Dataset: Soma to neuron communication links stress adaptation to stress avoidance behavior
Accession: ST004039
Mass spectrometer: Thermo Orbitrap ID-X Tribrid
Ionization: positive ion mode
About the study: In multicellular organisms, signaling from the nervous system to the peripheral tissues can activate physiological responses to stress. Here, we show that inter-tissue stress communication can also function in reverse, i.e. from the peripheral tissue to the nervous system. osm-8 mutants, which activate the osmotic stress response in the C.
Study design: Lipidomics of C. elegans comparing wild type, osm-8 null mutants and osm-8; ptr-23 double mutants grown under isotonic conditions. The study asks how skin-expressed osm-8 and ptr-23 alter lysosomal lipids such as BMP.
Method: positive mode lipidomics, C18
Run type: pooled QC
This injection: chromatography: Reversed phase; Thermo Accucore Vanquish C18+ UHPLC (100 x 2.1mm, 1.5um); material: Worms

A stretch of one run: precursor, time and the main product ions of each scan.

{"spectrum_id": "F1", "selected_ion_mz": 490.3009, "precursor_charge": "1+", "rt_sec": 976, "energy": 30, "mz": [59.060, 61.797, 73.432, 87.574, 88.112, 123.080], "I": [32, 25, 30, 25, 100, 35]}

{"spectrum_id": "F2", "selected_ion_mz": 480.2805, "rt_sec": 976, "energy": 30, "mz": [53.401, 82.624, 88.112, 97.066, 174.456, 201.293], "I": [51, 44, 100, 45, 46, 45]}

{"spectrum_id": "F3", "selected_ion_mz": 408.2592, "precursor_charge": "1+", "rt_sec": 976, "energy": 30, "mz": [52.517, 57.213, 92.248, 97.064, 97.170, 101.616, 293.722], "I": [75, 82, 79, 100, 89, 78, 84]}

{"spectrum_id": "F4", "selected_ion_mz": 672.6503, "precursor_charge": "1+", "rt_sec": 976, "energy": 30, "mz": [71.086, 73.946, 89.059, 113.060, 133.087, 177.112], "I": [44, 41, 87, 52, 100, 56]}

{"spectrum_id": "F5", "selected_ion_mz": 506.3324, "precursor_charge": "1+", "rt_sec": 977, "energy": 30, "mz": [54.279, 54.905, 70.657, 79.063, 88.112, 119.630, 134.531, 161.351], "I": [20, 20, 19, 17, 100, 22, 21, 21]}

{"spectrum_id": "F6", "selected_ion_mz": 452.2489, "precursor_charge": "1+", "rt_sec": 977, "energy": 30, "mz": [51.066, 64.026, 88.112, 112.951, 239.149], "I": [52, 65, 61, 57, 100]}

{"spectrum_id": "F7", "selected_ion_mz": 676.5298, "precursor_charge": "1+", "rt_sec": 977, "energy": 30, "mz": [91.084, 178.979, 197.081, 297.183, 403.109], "I": [25, 30, 100, 27, 26]}

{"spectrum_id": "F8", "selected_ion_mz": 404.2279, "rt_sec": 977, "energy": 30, "mz": [84.112, 88.112, 173.156, 331.885], "I": [30, 100, 23, 27]}

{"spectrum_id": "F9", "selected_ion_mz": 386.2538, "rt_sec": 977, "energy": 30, "mz": [70.571, 88.112, 90.766, 376.161], "I": [24, 100, 28, 25]}

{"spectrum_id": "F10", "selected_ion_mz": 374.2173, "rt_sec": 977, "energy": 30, "mz": [59.060, 74.096, 88.112, 216.192], "I": [39, 49, 100, 35]}

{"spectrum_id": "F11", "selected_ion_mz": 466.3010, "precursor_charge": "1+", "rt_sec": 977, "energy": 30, "mz": [78.082, 88.112, 98.132, 99.044, 144.964, 353.705, 370.831], "I": [66, 100, 60, 85, 62, 66, 61]}

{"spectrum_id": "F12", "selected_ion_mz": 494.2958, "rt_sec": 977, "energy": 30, "mz": [71.648, 314.712], "I": [72, 100]}

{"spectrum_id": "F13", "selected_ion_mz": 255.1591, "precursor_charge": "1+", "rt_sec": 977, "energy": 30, "mz": [131.053, 186.881, 191.108, 195.138], "I": [94, 82, 86, 100]}

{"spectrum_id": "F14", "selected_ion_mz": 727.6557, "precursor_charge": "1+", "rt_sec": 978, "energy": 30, "mz": [83.018, 351.520, 434.131], "I": [97, 100, 92]}

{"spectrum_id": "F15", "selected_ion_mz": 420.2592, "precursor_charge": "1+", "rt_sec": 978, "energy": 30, "mz": [55.141, 57.177, 62.266, 67.763, 93.830, 139.285, 149.151, 158.981, 297.270], "I": [79, 80, 86, 81, 79, 100, 81, 75, 90]}

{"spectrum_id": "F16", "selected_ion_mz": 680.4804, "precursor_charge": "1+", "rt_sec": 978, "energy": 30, "mz": [456.184, 457.182, 481.845, 496.278, 511.248, 512.245, 513.245], "I": [12, 14, 6, 7, 8, 47, 100]}

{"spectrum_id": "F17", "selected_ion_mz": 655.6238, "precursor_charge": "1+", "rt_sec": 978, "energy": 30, "mz": [88.923, 147.869, 160.154, 226.254, 268.263, 297.915, 466.489, 638.601], "I": [68, 67, 66, 65, 100, 78, 68, 99]}

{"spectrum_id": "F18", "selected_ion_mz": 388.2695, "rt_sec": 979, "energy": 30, "mz": [70.924, 88.112, 134.014, 139.851, 144.103, 206.999, 242.067], "I": [18, 100, 22, 20, 21, 19, 20]}

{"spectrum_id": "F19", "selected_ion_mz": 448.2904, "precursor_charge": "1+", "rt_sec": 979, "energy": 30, "mz": [59.859, 69.057, 88.112, 128.203, 390.349], "I": [15, 18, 100, 15, 18]}

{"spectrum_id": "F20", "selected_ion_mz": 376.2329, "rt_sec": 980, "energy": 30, "mz": [59.060, 74.049, 88.112, 96.013, 97.065, 99.043], "I": [69, 54, 100, 60, 67, 83]}

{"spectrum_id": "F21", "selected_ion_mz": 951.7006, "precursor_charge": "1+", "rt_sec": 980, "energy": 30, "mz": [242.905, 250.253, 282.071, 300.087, 406.274, 602.813, 764.188], "I": [31, 100, 38, 41, 32, 30, 31]}

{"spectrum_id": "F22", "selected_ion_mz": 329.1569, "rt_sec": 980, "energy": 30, "mz": [88.112, 99.922, 117.089, 246.256], "I": [93, 100, 86, 95]}

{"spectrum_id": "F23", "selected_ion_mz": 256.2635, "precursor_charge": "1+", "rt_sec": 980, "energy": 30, "mz": [59.105, 63.023, 64.707, 80.238, 103.277, 256.264], "I": [12, 13, 14, 13, 12, 100]}

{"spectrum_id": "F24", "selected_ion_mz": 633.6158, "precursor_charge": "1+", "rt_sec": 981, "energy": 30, "mz": [70.328, 78.058, 84.675, 116.411, 185.193, 225.616], "I": [72, 72, 90, 77, 67, 100]}

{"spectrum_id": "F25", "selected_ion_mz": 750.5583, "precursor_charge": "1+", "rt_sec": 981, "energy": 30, "mz": [88.112, 101.002, 181.216, 184.072, 225.772, 649.132], "I": [100, 5, 5, 12, 5, 5]}

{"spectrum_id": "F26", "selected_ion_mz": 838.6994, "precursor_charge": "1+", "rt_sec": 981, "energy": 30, "mz": [184.073, 185.076, 186.078], "I": [100, 31, 18]}

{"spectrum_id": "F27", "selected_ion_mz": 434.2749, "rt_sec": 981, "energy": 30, "mz": [59.060, 88.112, 149.694], "I": [72, 100, 51]}

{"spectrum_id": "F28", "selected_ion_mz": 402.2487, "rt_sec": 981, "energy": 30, "mz": [80.037, 87.100, 88.112, 102.128, 354.965], "I": [34, 37, 100, 34, 38]}

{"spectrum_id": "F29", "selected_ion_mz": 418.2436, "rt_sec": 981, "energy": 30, "mz": [78.918, 88.112, 113.112, 163.130, 168.806], "I": [35, 100, 35, 35, 32]}

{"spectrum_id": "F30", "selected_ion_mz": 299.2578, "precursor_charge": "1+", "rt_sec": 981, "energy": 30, "mz": [51.032, 83.086, 168.197, 299.255], "I": [77, 82, 75, 100]}

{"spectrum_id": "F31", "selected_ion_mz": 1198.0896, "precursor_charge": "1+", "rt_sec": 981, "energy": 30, "mz": [188.778, 405.292, 610.537, 611.542], "I": [8, 8, 100, 11]}

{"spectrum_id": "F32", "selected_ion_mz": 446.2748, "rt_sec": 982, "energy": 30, "mz": [88.112, 96.979, 193.789, 361.069], "I": [100, 46, 50, 44]}

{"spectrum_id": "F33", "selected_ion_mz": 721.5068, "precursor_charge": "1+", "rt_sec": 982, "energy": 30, "mz": [85.101, 578.556, 579.563, 580.568], "I": [67, 31, 73, 100]}

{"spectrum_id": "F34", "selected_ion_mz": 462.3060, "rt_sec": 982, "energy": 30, "mz": [72.880, 84.690, 97.344, 102.128, 388.400], "I": [63, 69, 53, 100, 61]}

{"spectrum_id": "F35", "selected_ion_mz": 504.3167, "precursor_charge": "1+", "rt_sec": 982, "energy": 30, "mz": [59.060, 88.112, 102.128, 355.116], "I": [70, 100, 58, 67]}

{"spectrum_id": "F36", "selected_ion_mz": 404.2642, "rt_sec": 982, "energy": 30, "mz": [59.001, 88.112, 128.086, 130.923, 339.916, 353.723, 372.988], "I": [50, 100, 47, 50, 53, 53, 56]}

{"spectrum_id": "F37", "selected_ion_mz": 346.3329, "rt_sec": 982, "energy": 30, "mz": [53.314, 61.570, 88.112, 102.403, 127.937, 170.340, 187.485, 346.333], "I": [48, 43, 52, 48, 49, 46, 45, 100]}

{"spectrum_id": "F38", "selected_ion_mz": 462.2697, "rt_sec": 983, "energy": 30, "mz": [88.112, 101.920, 102.128, 237.834], "I": [100, 44, 47, 42]}

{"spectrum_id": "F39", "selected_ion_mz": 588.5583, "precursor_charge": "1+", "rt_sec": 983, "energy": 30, "mz": [62.964, 281.799, 299.258, 346.333, 456.328], "I": [62, 59, 77, 100, 62]}

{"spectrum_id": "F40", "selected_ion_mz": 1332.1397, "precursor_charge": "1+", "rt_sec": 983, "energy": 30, "mz": [277.536, 991.945], "I": [100, 86]}

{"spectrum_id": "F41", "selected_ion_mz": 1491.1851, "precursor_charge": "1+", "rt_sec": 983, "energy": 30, "mz": [184.073, 292.959, 577.554, 578.556, 603.573, 604.569, 605.577, 631.567, 632.570], "I": [93, 24, 51, 42, 61, 90, 100, 81, 63]}

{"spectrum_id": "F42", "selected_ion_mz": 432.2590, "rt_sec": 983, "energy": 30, "mz": [54.282, 55.237, 57.188, 88.112, 92.560, 102.127, 102.542, 141.228, 159.065, 203.728, 248.322], "I": [31, 31, 37, 100, 27, 32, 27, 29, 57, 26, 37]}

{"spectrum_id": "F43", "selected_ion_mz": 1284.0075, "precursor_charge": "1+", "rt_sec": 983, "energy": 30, "mz": [166.887, 180.591, 623.849, 869.840], "I": [76, 75, 78, 100]}

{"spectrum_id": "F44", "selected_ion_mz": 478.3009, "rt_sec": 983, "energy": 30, "mz": [63.072, 88.112, 96.002, 179.924, 310.177], "I": [8, 100, 8, 7, 9]}

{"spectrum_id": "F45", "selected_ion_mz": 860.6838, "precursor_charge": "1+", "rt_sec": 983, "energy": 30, "mz": [184.073, 272.104, 802.633], "I": [100, 5, 8]}

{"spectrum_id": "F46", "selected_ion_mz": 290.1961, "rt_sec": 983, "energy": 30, "mz": [81.215, 169.086, 258.266], "I": [34, 100, 37]}

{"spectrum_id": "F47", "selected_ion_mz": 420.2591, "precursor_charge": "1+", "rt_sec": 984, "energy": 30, "mz": [59.060, 88.112, 117.100, 122.105], "I": [95, 100, 84, 84]}

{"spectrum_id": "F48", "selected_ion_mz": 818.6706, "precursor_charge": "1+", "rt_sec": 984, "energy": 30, "mz": [100.977, 102.127, 121.014, 184.073, 638.615, 747.449, 784.667], "I": [19, 29, 18, 100, 24, 23, 19]}

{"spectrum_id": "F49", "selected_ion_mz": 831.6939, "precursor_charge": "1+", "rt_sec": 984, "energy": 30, "mz": [88.112, 89.120, 184.073, 185.077, 186.078, 214.905, 222.206, 604.576], "I": [7, 5, 100, 8, 9, 4, 5, 8]}

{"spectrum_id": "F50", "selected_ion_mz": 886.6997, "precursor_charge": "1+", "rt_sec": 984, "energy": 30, "mz": [184.073, 242.024, 375.119, 693.153], "I": [100, 8, 7, 9]}

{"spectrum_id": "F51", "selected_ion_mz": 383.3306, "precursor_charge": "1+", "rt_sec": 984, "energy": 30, "mz": [88.112, 93.118, 232.792, 383.330], "I": [18, 16, 16, 100]}

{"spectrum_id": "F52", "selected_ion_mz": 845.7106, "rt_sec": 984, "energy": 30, "mz": [95.086, 102.128, 184.071, 238.144, 307.300, 339.290, 340.293, 603.570], "I": [26, 90, 27, 25, 45, 86, 100, 36]}

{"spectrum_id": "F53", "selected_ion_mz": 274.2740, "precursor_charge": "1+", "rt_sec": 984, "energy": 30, "mz": [87.037, 109.064, 193.123, 211.132, 239.128, 274.274], "I": [14, 14, 19, 19, 17, 100]}

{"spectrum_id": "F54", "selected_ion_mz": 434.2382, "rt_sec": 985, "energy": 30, "mz": [59.060, 74.096, 88.112, 226.237, 277.173, 296.717, 331.396], "I": [78, 48, 100, 43, 42, 49, 45]}

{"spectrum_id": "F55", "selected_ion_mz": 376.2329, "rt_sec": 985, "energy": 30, "mz": [88.112, 99.044, 207.813, 336.838], "I": [100, 47, 25, 23]}

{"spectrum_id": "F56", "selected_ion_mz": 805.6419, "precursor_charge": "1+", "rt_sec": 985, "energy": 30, "mz": [88.112, 184.073, 185.077, 186.077, 577.559], "I": [5, 100, 29, 19, 7]}

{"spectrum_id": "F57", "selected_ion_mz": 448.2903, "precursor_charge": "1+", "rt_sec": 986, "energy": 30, "mz": [59.060, 88.112, 127.134, 252.843], "I": [33, 100, 17, 15]}

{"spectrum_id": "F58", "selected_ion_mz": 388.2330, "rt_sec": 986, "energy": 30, "mz": [59.060, 74.161, 88.112], "I": [33, 22, 100]}

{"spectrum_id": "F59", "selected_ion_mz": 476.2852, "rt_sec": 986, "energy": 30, "mz": [52.317, 59.061, 88.112, 268.738], "I": [58, 85, 100, 46]}

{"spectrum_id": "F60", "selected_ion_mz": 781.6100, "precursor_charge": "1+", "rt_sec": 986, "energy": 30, "mz": [115.792, 118.122, 135.681, 633.409], "I": [43, 100, 49, 46]}

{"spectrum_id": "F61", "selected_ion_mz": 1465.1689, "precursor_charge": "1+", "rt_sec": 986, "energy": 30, "mz": [184.074, 418.888, 578.557, 604.575, 605.577, 673.155, 807.197, 854.698, 957.572, 1040.984, 1322.916], "I": [100, 46, 86, 50, 68, 47, 47, 48, 55, 52, 58]}

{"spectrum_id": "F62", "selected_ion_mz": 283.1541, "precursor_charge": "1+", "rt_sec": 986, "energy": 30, "mz": [50.183, 52.164, 57.131, 65.326, 139.213, 155.549, 205.600], "I": [97, 90, 80, 92, 92, 98, 100]}

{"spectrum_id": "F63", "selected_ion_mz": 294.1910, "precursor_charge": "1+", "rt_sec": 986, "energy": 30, "mz": [57.724, 74.756, 90.504, 95.420, 156.578, 221.117, 238.944, 254.358], "I": [79, 85, 85, 76, 77, 100, 87, 80]}
